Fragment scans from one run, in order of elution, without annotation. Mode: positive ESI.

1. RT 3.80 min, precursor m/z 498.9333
**> 50 %** 120.0788
**10–50 %** 129.1003; 141.0999; 169.0952; 186.1213; 199.1051; 217.1310; 219.1464; 227.1003; 245.1254; 247.1412; 326.1680
**≤ 10 %** 70.0645; 121.0818; 220.1506; 226.1163; 258.1420; 276.1520; 333.1875; 461.2677; 462.2298; 467.2517

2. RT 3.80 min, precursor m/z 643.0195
**> 50 %** 136.0733; 249.1566
**10–50 %** 86.0953; 101.0693; 137.0760; 155.0789; 175.1166; 183.1473; 211.1412; 240.1684; 250.1590; 266.1116; 268.1631; 277.1502; 310.2082; 351.1986; 379.1936; 399.1630; 464.7488; 530.3352
**≤ 10 %** 127.0844; 292.1255

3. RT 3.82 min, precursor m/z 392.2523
**> 50 %** 120.0793
**10–50 %** 86.0954; 233.1634
**≤ 10 %** 103.0530; 121.0824; 132.1003; 234.1660; 245.1846; 261.1579

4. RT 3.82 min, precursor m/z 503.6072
**> 50 %** 120.0793
**10–50 %** 129.1004; 141.1004; 169.0959; 186.1222; 199.1064; 217.1317; 219.1475; 227.1014; 245.1268; 247.1424; 272.1589; 326.1689; 475.2846
**≤ 10 %** 70.0644; 121.0825; 144.1006; 220.1497; 290.1686; 418.2637; 474.2601; 474.7604

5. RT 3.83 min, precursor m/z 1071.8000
**> 50 %** 233.1478; 798.4313; 860.1171; 860.4518; 860.7867
**10–50 %** 173.0901; 203.0836; 304.1847; 500.2327; 692.3293; 701.7090; 702.0449; 702.3760; 707.7135; 708.0463; 708.3804; 769.0868; 769.4202; 797.9304; 861.1206; 989.1780; 989.5108

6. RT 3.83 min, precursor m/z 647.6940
**> 50 %** 136.0738; 249.1586
**10–50 %** 86.0955; 101.0694; 129.0991; 155.0799; 159.0884; 183.1481; 186.0850; 211.1407; 242.1502; 243.1347; 266.1121; 268.1655; 277.1510; 292.1278; 310.2110; 351.2005; 367.2293; 471.7578; 472.2579; 544.3545

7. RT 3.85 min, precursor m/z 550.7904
**> 50 %** 136.0740; 155.0801; 230.1127; 337.2221
**10–50 %** 70.0648; 120.0775; 129.1027; 183.1475; 213.0853; 217.1324; 218.1368; 231.1163; 235.1440; 245.1304; 252.1390; 263.1386; 338.2232; 365.2167; 399.1978; 400.1965
**≤ 10 %** 211.1437; 240.1696

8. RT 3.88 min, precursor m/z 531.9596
**> 50 %** 120.0796
**10–50 %** 129.1010; 141.1011; 169.0957; 186.1234; 199.1065; 217.1324; 219.1482; 227.1015; 245.1276; 247.1432; 326.1695; 516.7890
**≤ 10 %** 70.0641; 121.0832; 218.1366; 220.1514; 240.1347; 246.1810; 333.1905; 462.2324; 517.2881

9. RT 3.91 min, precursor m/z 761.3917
**> 50 %** 323.1713; 392.1927
**10–50 %** 120.0800; 159.1118; 269.1062; 278.1491; 295.1399; 363.1762; 380.1722; 397.1649; 410.2032; 485.2382; 485.7412; 533.7654; 640.3649; 673.3405; 682.3491; 682.8499; 747.8696; 748.3698; 748.8708; 759.3362

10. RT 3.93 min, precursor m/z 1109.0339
**> 50 %** 415.2344; 1109.0333
**10–50 %** 183.1489; 211.1438; 212.1027; 416.2374; 422.2401; 527.2461; 845.4114; 845.9125; 950.9593; 951.4603; 951.9619; 952.4631
**≤ 10 %** 316.1503; 318.1813; 413.2035; 546.2750; 737.3827; 846.4125; 1006.4873; 1007.4954

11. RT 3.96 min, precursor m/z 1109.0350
**> 50 %** 415.2352; 1109.0342
**10–50 %** 183.1492; 211.1446; 212.1032; 316.1512; 416.2386; 422.2406; 527.2472; 546.2748; 845.4124; 845.9146; 950.9604; 951.4622; 951.9631; 952.4637
**≤ 10 %** 184.1080; 309.1561; 318.1816; 413.2046; 624.2999; 737.3842

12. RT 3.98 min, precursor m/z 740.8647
**> 50 %** 263.1394
**10–50 %** 185.0925; 217.1340; 226.1550; 233.0957; 245.1284; 261.0909; 264.1422; 714.3824
**≤ 10 %** 70.0653; 166.0862; 167.0817; 181.0971; 209.0930; 326.1714; 374.1708; 389.2182; 588.3056; 610.8228; 611.3242; 633.3409; 715.3870

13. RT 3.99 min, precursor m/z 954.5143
**> 50 %** 954.5139
**10–50 %** 110.0707; 266.1253; 323.1476; 408.2367; 436.2317
**≤ 10 %** 155.0926; 186.0867; 226.1179; 249.0978; 267.1287; 299.1721; 305.1364; 324.1488; 355.1610; 437.2329; 662.3987; 736.4006; 736.9006; 885.4844; 945.5012; 946.0029

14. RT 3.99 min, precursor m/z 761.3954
**> 50 %** 323.1714; 392.1938; 485.2400; 640.3668
**10–50 %** 120.0802; 159.1130; 226.1193; 244.1292; 269.1065; 295.1399; 296.1604; 363.1791; 380.1722; 395.2305; 397.1678; 410.2045; 485.7437; 673.3442; 682.3522; 682.8527; 747.8713; 748.3737

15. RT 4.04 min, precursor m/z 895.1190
**> 50 %** 392.1944; 601.3359; 640.3668
**10–50 %** 120.0803; 159.1129; 212.1404; 226.1197; 231.1705; 295.1400; 323.1721; 395.2292; 410.2046; 491.2631; 526.2697; 543.3157; 580.7573; 602.3376; 641.3707; 673.3369; 685.8266; 882.9370; 883.4400

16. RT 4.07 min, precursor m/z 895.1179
**> 50 %** 392.1943; 640.3683
**10–50 %** 120.0805; 159.1127; 187.1081; 226.1188; 295.1413; 323.1723; 393.1966; 395.2300; 410.2053; 491.2612; 526.2710; 543.3152; 580.7571; 601.3356; 641.3704; 673.3366; 685.8239; 686.3276; 882.9388; 883.4367

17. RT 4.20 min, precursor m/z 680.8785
**> 50 %** 229.1551
**10–50 %** 217.0818; 230.1585
**≤ 10 %** 70.0647; 110.0714; 171.0758; 183.1494; 189.0873; 211.1447; 223.1553; 251.1511; 316.1508; 343.1614; 365.1952; 445.1954; 461.2890; 478.2803; 494.2357; 559.2372; 607.3214; 672.3256; 673.3315

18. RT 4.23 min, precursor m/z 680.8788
**> 50 %** 229.1551
**10–50 %** 217.0822; 230.1577
**≤ 10 %** 70.0652; 86.0960; 110.0711; 171.0768; 183.1483; 189.0867; 211.1431; 223.1562; 251.1505; 316.1505; 365.1943; 445.1928; 461.2882; 461.7368; 494.2346; 559.2368; 593.3058; 607.3192; 672.3196

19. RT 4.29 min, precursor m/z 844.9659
**> 50 %** 211.1443; 216.0991; 217.0827; 217.1332; 234.1084; 557.3309
**10–50 %** 136.0761; 183.1489; 235.1463; 242.1495; 263.1404; 324.2311; 347.1931; 452.2862; 558.3300; 615.3311; 615.8275; 671.8753; 672.3752; 673.6777; 674.0101; 809.3773

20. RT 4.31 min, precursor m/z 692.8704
**> 50 %** 120.0804; 267.1499; 295.1446
**10–50 %** 204.1347; 217.1334; 227.1032; 245.1286; 268.1534; 296.1479; 326.1717; 351.2032; 394.2139; 460.7484; 676.3682; 677.3707
**≤ 10 %** 121.0833; 247.1439; 395.2174; 450.2728; 471.2246; 473.2396; 570.2935

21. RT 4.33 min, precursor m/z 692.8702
**> 50 %** 120.0804; 267.1495; 295.1446
**10–50 %** 204.1344; 217.1339; 227.1027; 245.1285; 268.1532; 296.1480; 326.1722; 351.2035; 394.2139; 676.3681; 677.3743
**≤ 10 %** 121.0834; 199.1088; 219.1491; 247.1441; 395.2161; 450.2720; 471.2254; 473.2400

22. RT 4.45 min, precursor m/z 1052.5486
**> 50 %** 491.2516; 735.3729; 1052.5486
**10–50 %** 217.1339; 227.1029; 245.1287; 318.1817; 326.1719; 471.2252; 492.2548; 562.3039; 570.2937; 736.3762; 806.4106; 807.4133; 887.4685
**≤ 10 %** 316.1668; 415.2354; 473.2402; 534.3087; 737.3793; 888.4720

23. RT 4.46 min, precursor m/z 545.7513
**> 50 %** 399.6797
**10–50 %** 120.0808; 335.1581; 335.6593; 358.1597; 358.6631; 400.1801; 400.6811; 413.6777; 414.1778; 422.6799; 423.1830; 472.2152; 472.7180; 545.7506
**≤ 10 %** 326.1437; 348.6630; 349.1564; 349.6606; 390.6769; 414.6814; 449.2171

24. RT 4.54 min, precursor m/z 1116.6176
**> 50 %** 828.4661; 828.9675
**10–50 %** 217.1332; 235.1451; 245.1301; 263.1392; 296.1980; 340.1642; 453.2455; 537.3060; 583.3272; 638.3524; 756.9040; 829.4653; 887.9706; 888.4739; 888.9745; 896.5122; 896.8460; 897.1806; 1032.6130; 1073.6057

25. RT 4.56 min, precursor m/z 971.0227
**> 50 %** 491.2179; 583.3242
**10–50 %** 136.0741; 166.0525; 197.1292; 217.1342; 227.1033; 235.1447; 245.1289; 263.1381; 265.1214; 296.1975; 340.1623; 342.1828; 409.2446; 455.2698; 492.2239; 537.3047; 584.3295; 638.3513; 887.9673; 888.4711

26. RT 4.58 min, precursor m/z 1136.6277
**> 50 %** 601.3359
**10–50 %** 455.2664; 602.3392
**≤ 10 %** 147.0765; 197.1283; 245.1284; 260.1606; 296.1982; 340.1615; 342.1817; 427.2704; 456.2690; 504.2834; 603.3417; 638.3523; 700.4044; 701.4055; 887.9702; 888.4719; 933.5418; 1032.6136; 1033.6125

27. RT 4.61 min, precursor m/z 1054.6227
**> 50 %** 647.3416; 1054.6240
**10–50 %** 136.0751; 199.1805; 227.1755; 258.1088; 292.1299; 390.2396; 421.1731; 441.3082; 518.2988; 534.2579; 619.3458; 648.3447; 939.0406; 939.5411; 956.5483
**≤ 10 %** 407.2663; 730.9539; 843.4620; 995.5822; 996.0840

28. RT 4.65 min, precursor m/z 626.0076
**> 50 %** 623.0318
**10–50 %** 188.0704; 205.0980; 217.0812; 292.1317; 622.0287; 624.0358
**≤ 10 %** 86.0958; 101.0690; 110.0719; 146.0605; 159.0930; 183.1486; 189.0802; 211.1453; 246.1236; 316.1492; 324.2274; 477.9869; 540.0044; 541.0074; 615.8293

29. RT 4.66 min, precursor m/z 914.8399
**> 50 %** 227.1033; 340.1628; 453.2465; 475.2234; 583.3253; 653.3640
**10–50 %** 150.0579; 173.1267; 199.1072; 226.1185; 249.1264; 296.1974; 326.1704; 342.1818; 455.2660; 476.2262; 537.3012; 584.3271; 635.3502; 636.3453; 638.3483; 654.3677

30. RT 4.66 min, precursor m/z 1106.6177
**> 50 %** 340.1621; 828.4644; 828.9630; 896.5120; 896.8456; 897.1793; 1032.6123
**10–50 %** 197.1289; 226.1178; 296.1991; 365.2179; 453.2466; 537.3043; 583.3233; 609.3433; 638.3532; 829.4667; 867.9649; 868.4636; 871.4676; 897.5165; 1033.6104

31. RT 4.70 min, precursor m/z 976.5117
**> 50 %** 136.0752; 217.1339; 235.1447; 263.1395
**10–50 %** 226.1186; 227.1027; 245.1282; 340.1628; 360.1928; 453.2473; 475.2220; 700.3606; 700.8614; 709.7002; 710.0377; 710.3728; 756.9041; 757.4040; 816.4391; 910.7279; 910.9794; 911.2269

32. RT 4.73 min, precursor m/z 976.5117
**> 50 %** 136.0749; 217.1331; 235.1442; 245.1277; 263.1396
**10–50 %** 226.1183; 227.1024; 340.1623; 360.1929; 453.2475; 475.2227; 578.2983; 638.3500; 700.3592; 700.8647; 709.7036; 710.0361; 710.3736; 756.9022; 757.4061; 910.7269; 911.2310

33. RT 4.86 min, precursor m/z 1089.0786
**> 50 %** 640.3662
**10–50 %** 120.0800; 187.1443; 215.1385; 323.1726; 392.1930; 393.1943; 395.2285; 410.2035; 491.2617; 509.2717; 526.2737; 527.2817; 543.3127; 641.3709; 673.3376; 787.4349
**≤ 10 %** 212.1397; 226.1184; 295.1391; 382.2089; 492.2640

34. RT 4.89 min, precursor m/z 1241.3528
**> 50 %** 441.3076; 635.8568; 636.3545; 649.3240; 649.8253; 722.8581; 730.9524; 731.4570; 734.3765; 734.8776; 807.9095; 808.4088; 864.4529; 864.9537; 920.9946; 921.4975; 1131.0754; 1131.5787; 1132.0806; 1151.6957; 1152.6996; 1241.3535

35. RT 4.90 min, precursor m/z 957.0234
**> 50 %** 227.1032; 340.1623; 475.2230; 583.3246
**10–50 %** 226.1191; 245.1285; 249.1263; 296.1974; 326.1721; 342.1823; 365.2191; 453.2473; 455.2647; 476.2257; 584.3278; 638.3516; 809.4208; 867.9657; 868.4668; 871.4744; 908.4893; 933.5422

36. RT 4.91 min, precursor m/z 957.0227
**> 50 %** 227.1028; 340.1626; 475.2232; 583.3251
**10–50 %** 199.1073; 217.1335; 226.1183; 245.1288; 249.1270; 326.1718; 342.1818; 365.2198; 453.2467; 455.2664; 584.3274; 609.3389; 638.3517; 809.4202; 868.4683; 871.4738; 908.4902; 933.5449

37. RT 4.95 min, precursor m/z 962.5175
**> 50 %** 217.1340; 227.1031; 235.1448; 326.1732; 340.1620; 475.2213; 583.3236; 609.3394
**10–50 %** 136.0771; 197.1284; 199.1073; 226.1167; 245.1284; 263.1393; 337.2215; 342.1826; 360.1909; 365.2178; 453.2479; 455.2637; 540.2645; 638.3520

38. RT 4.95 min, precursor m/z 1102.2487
**> 50 %** 292.1284; 326.1707; 420.1875; 743.4103
**10–50 %** 159.0922; 169.1337; 183.1511; 188.0711; 197.1283; 205.0974; 211.1425; 216.0984; 242.1493; 293.1328; 324.2289; 402.1762; 452.2889; 475.2208; 533.2729; 706.3628; 744.4135; 800.3824

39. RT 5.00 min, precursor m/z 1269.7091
**> 50 %** 457.2670; 583.3255
**10–50 %** 227.1021; 326.1713; 340.1614; 342.1827; 409.2462; 455.2656; 458.2702; 584.3282; 585.3264; 638.3527; 867.9673; 871.4769; 1032.6121; 1033.6166; 1039.5865; 1040.5902
**≤ 10 %** 199.1089; 296.1982; 868.4667; 908.4897

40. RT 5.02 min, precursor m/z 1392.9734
**> 50 %** 640.3686
**10–50 %** 169.1334; 197.1281; 326.1717; 641.3716; 1392.9773
**≤ 10 %** 245.1291; 323.1720; 327.1745; 410.2053; 489.2379; 491.2602; 509.2746; 526.2723; 543.3134; 570.2934; 583.3228; 642.3754; 673.3408; 787.4355; 800.3878; 1176.5950

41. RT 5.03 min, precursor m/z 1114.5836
**> 50 %** 326.1713; 392.1929; 640.3674
**10–50 %** 120.0802; 159.1114; 169.1338; 187.1068; 197.1282; 212.1395; 231.1699; 295.1404; 295.1772; 323.1721; 327.1746; 393.1952; 395.2297; 410.2051; 491.2627; 526.2707; 543.3136; 641.3700; 673.3389

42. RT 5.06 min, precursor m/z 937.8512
**> 50 %** 136.0745; 169.1337; 183.1491; 197.1287; 211.1442; 219.0791; 339.2029; 342.2385; 410.2401; 681.4183; 681.9202
**10–50 %** 171.0775; 247.0743; 258.1092; 292.1303; 326.1716; 344.1290; 557.3099; 656.3089; 670.3927; 783.4758; 803.3773

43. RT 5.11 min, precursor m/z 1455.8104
**> 50 %** 339.2032; 656.3080; 803.3762; 916.4617; 1029.5455; 1455.8082
**10–50 %** 344.1287; 410.2414; 441.3078; 457.2133; 557.3103; 585.2714; 657.3113; 804.3788; 898.5522; 917.4623; 1030.5496; 1151.6978; 1152.7018; 1192.6100; 1193.6151; 1449.7118

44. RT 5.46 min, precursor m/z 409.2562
**> 50 %** 409.2563
**≤ 10 %** 357.2850

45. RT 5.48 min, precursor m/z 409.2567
**> 50 %** 409.2538
**≤ 10 %** 131.0016

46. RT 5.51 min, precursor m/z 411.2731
**> 50 %** 409.2556; 411.2724
**10–50 %** 351.1848

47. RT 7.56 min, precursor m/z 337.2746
**> 50 %** 81.0696; 95.0851; 337.2747
**10–50 %** 67.0546; 79.0544; 83.0851; 91.0535; 93.0695; 105.0693; 107.0845; 109.1006; 119.0847; 121.1002; 123.1160; 133.1003; 135.1160; 137.1308; 147.1161; 161.1321; 175.1483
**≤ 10 %** 69.0701; 97.1015

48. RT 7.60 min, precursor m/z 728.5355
**> 50 %** 377.2680
**10–50 %** 374.2611; 374.7622; 378.2724
**≤ 10 %** 206.1232; 263.2354; 337.2007; 345.2375; 375.2562

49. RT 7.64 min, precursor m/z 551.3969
**> 50 %** 337.2055; 374.2584; 374.7599
**10–50 %** 131.0002; 149.0116; 167.0228; 197.1200; 206.1247; 243.1437; 263.2375; 319.1950; 338.2091; 355.2154; 375.2606
**≤ 10 %** 95.0859; 109.1012; 223.0478; 245.2260; 264.2399; 320.1973; 337.2741; 393.2320

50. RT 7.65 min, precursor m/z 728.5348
**> 50 %** 374.2584; 377.2668
**10–50 %** 374.7601; 375.2612; 378.2703
**≤ 10 %** 131.0004; 149.0117; 197.1199; 206.1243; 243.1433; 263.2370; 319.1950; 337.2055; 337.2737; 338.2093; 355.2166; 375.7626; 376.2552; 379.2727; 393.2319

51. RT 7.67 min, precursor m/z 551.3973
**> 50 %** 337.2062; 374.2584
**10–50 %** 95.0853; 131.0006; 149.0121; 167.0224; 197.1205; 206.1247; 243.1455; 263.2361; 319.1933; 338.2105; 355.2180; 374.7599; 375.2630
**≤ 10 %** 109.0981; 135.1174; 185.0368; 264.2404; 335.1669; 337.2733; 393.2343

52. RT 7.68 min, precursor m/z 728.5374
**> 50 %** 377.2668
**10–50 %** 374.2569; 378.2684
**≤ 10 %** 197.1199; 206.1246; 243.1440; 319.1951; 335.1895; 337.2056; 355.2131; 374.3030; 374.7598; 375.1390; 375.2592; 377.1322; 379.2696; 411.2032

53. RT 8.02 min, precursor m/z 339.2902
**> 50 %** 95.0854; 121.1009; 339.2902
**10–50 %** 67.0552; 69.0696; 79.0539; 81.0688; 83.0861; 93.0696; 97.1015; 107.0845; 109.1006; 111.0785; 111.1167; 135.1163; 149.1325; 265.2516
**≤ 10 %** 97.0632; 123.1144; 136.1225; 139.1147; 247.2447

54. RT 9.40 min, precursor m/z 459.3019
**> 50 %** 235.0526; 291.1148; 347.1772
**10–50 %** 292.1191; 348.1760
**≤ 10 %** 147.1193; 236.0524; 403.2416; 457.3502

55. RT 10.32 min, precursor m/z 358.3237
**> 50 %** 219.1730
**10–50 %** 203.1429; 205.1589; 220.1761; 273.2245; 343.3039
**≤ 10 %** 161.0935; 233.1855; 245.1851; 344.3071

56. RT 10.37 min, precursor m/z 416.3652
**> 50 %** 151.0747
**10–50 %** 150.0673; 152.0792; 191.1060; 416.3652
**≤ 10 %** 122.0724; 123.0797; 124.0843; 135.0817; 137.0595; 138.0671; 153.0799; 163.0741; 163.1106; 164.0826; 165.0887; 177.0893; 192.1102; 205.1207

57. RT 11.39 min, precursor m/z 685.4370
**> 50 %** 685.4358

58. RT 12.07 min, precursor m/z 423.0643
**> 50 %** 365.1052
**10–50 %** 185.0417; 203.0537; 366.1128
**≤ 10 %** 421.2122; 421.2335

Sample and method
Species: Mus musculus
Mass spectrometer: impact
Study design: Untargeted LC-MS/MS metabolomics of a large set of mouse-derived samples arranged in 96-well plates, with solvent blanks, 50% methanol controls and standard mix QCs.
Method: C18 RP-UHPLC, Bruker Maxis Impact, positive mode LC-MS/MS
